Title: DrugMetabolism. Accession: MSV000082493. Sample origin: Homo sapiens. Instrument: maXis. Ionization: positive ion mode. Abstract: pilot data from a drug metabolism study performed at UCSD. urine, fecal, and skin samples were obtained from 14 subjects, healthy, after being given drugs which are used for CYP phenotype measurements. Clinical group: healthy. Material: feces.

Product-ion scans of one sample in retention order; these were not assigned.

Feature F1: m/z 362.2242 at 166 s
strong (>30%): 89.0549 102.0625 133.0797 177.1104
medium (5-30%): 102.0136 124.0805 137.0563 155.0848 158.9828 167.0616 195.0913 195.1240 199.0279 199.1280 252.8793 275.0593 289.1070 290.1040 302.0729 304.0106 305.1350 310.9768 313.0175 322.1326 328.0891 347.1835 357.1233 360.1342

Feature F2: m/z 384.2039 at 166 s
strong (>30%): 384.2018
medium (5-30%): 244.2138 306.0443 309.1696 331.2035 334.1077 346.9966 381.6843 382.2032
weak (<5%): 89.0573 197.1078 199.0694 200.0206 207.0288 234.0808 239.0563 249.1517 252.0324 255.1250 267.1174 290.0804 297.9692 303.1145 321.0877 324.1979 325.0324 356.0502 373.0877

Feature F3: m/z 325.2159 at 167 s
strong (>30%): 325.2135
medium (5-30%): 99.0410 125.0311 153.0487 167.1121 174.1038 193.1407 213.1515 216.1258 227.0752 228.0356 234.0092 244.8839 261.1048 265.0328 267.9804 273.1044 277.0253 277.0927 283.1743 290.1149 302.9653 305.0961 307.0826 307.7102 309.1129 323.1550 323.2034

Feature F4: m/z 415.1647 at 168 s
strong (>30%): 245.0688 263.0794 415.1668
medium (5-30%): 209.0511 227.0590
weak (<5%): 97.0605 158.1179 165.0207 171.0321 189.0436 207.0607 210.0607 211.0975 213.0446 228.0580 233.0731 243.0488 246.0735 263.7482 279.0686 283.1180 291.0366 303.9299 335.0767 390.0686 398.1214 413.1378 413.2126

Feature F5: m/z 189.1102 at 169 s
strong (>30%): 125.0923 171.1008 189.1088
medium (5-30%): 93.0639 97.0968 107.0838 118.9404 135.0754 153.0846 171.0681
weak (<5%): 107.9134 172.1086

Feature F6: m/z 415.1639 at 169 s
strong (>30%): 245.0717 263.0790 415.1642
medium (5-30%): 89.0609 130.0535 162.0227 166.0794 199.1284 209.0452 210.0544 210.1187 222.1310 227.0592 227.1240 242.1187 242.1459 246.0835 261.7405 279.9174 282.9746 294.1806 327.2043 366.0908 379.1764 379.2713 407.0780 409.4341 413.2043

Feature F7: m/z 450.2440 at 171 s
strong (>30%): 450.2448
medium (5-30%): 290.1151
weak (<5%): 163.0696 181.0453 218.1015 238.9507 241.0814 247.9351 263.1287 283.0767 292.8346 295.1935 299.1573 311.0695 318.9966 332.9235 333.0024 346.0149 347.1914 351.1290 354.0524 375.0721 409.0279 430.1783 439.2543 447.7375 448.2201 448.7321

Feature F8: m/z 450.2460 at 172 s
strong (>30%): 450.2469
medium (5-30%): 93.0612 102.0609 133.0848 146.0900 150.0502 152.0393 177.1073 181.0447 198.9984 215.0227 221.1382 267.0522 277.9793 288.1167 311.1089 321.0680 323.0366 347.9526 351.0621 362.1706 363.2271 392.0204 393.1942 399.2451 415.4647 440.0490 448.0925

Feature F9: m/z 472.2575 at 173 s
strong (>30%): 472.2558
medium (5-30%): 89.0557 172.0762 199.0712 232.1283 233.0636 262.0341 267.1142 277.0288 279.1505 287.0923 288.0061 298.1658 299.0391 317.0544 317.0878 330.0866 372.2324 373.0307 374.9137 379.0874 403.8209 413.1499 429.1303 439.2485 469.2539 469.7408 470.2251

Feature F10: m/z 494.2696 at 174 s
strong (>30%): 494.2701
medium (5-30%): 89.0550 133.0829 145.0440 146.8388 146.9799 175.0180 189.1058 197.1063 198.9832 223.1561 232.1288 287.0564 304.1583 313.0872 331.1060 339.0355 365.1317 366.1430 372.0158 391.0903 391.8195 451.0209 455.1360 461.2528 471.9598 483.7950 491.7914

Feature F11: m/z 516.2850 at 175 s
strong (>30%): 516.2808
medium (5-30%): 212.1637 254.1497 505.7874 513.2662 513.3100
weak (<5%): 89.0573 145.0423 175.1477 188.1019 191.1456 192.1445 211.1710 260.1341 267.0462 309.1275 337.0975 372.0732 392.1608 393.4542 462.1691 472.9809 480.0536 486.3912 505.3015 506.3000 513.7651 513.8158

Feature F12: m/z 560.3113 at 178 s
strong (>30%): 560.3124
medium (5-30%): 127.0362 144.0759 255.1348 279.0230 315.0891 351.1575 368.2147 373.0849 425.7128 470.1301 480.2101 480.5237 494.9019 549.3169 557.3006 557.8215
weak (<5%): 213.0731 233.0789 329.1172 337.1877 367.1451 375.2624 382.1159 397.1883 482.0555 551.1141 557.3460
